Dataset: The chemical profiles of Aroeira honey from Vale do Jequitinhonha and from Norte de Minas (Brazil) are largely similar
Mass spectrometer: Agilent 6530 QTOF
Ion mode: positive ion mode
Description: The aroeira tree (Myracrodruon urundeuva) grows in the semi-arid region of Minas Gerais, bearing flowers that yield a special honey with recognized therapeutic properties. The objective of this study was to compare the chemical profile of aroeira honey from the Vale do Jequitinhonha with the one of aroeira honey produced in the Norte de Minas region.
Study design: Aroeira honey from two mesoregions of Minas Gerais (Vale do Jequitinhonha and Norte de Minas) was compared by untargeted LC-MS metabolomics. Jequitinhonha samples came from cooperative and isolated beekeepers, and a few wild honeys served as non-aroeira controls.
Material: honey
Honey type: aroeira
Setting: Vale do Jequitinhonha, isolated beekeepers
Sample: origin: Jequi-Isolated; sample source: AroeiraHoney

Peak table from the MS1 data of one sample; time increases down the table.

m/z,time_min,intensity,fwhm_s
391.128,11.13,9.6e2,4
201.080,11.13,1.5e3,7
137.098,11.13,1.2e3,9
271.112,11.13,1.1e3,8
393.190,11.14,1.7e3,6
265.026,11.14,1.4e3,6
109.028,11.14,1.2e3,16
251.127,11.14,1.0e3,9
104.107,11.14,9.7e2,10
657.368,11.15,2.2e3,5
444.245,11.15,2.2e3,4
297.241,11.15,2.1e3,8
148.040,11.15,1.6e3,7
234.149,11.15,1.2e3,18
116.931,11.15,1.2e3,15
361.146,11.15,9.5e2,10
340.179,11.16,3.0e3,4
657.363,11.16,2.8e3,5
362.217,11.16,2.6e3,5
151.112,11.16,2.1e3,6
120.044,11.16,1.8e3,4
133.101,11.16,1.7e3,7
239.087,11.16,1.2e3,6
366.151,11.16,1.0e3,3
548.324,11.16,1.0e3,4
162.056,11.16,9.7e2,11
347.202,11.16,9.2e2,4
420.202,11.17,3.4e3,8
415.128,11.17,1.6e3,3
384.191,11.17,9.7e2,9
402.191,11.17,9.6e2,11
123.117,11.18,2.5e3,6
207.034,11.18,1.3e3,6
331.172,11.18,1.3e3,6
459.164,11.18,2.6e3,4
445.177,11.18,2.2e3,6
207.031,11.18,1.3e3,17
517.230,11.18,1.1e3,7
104.049,11.18,1.0e3,5
394.300,11.18,9.5e2,20
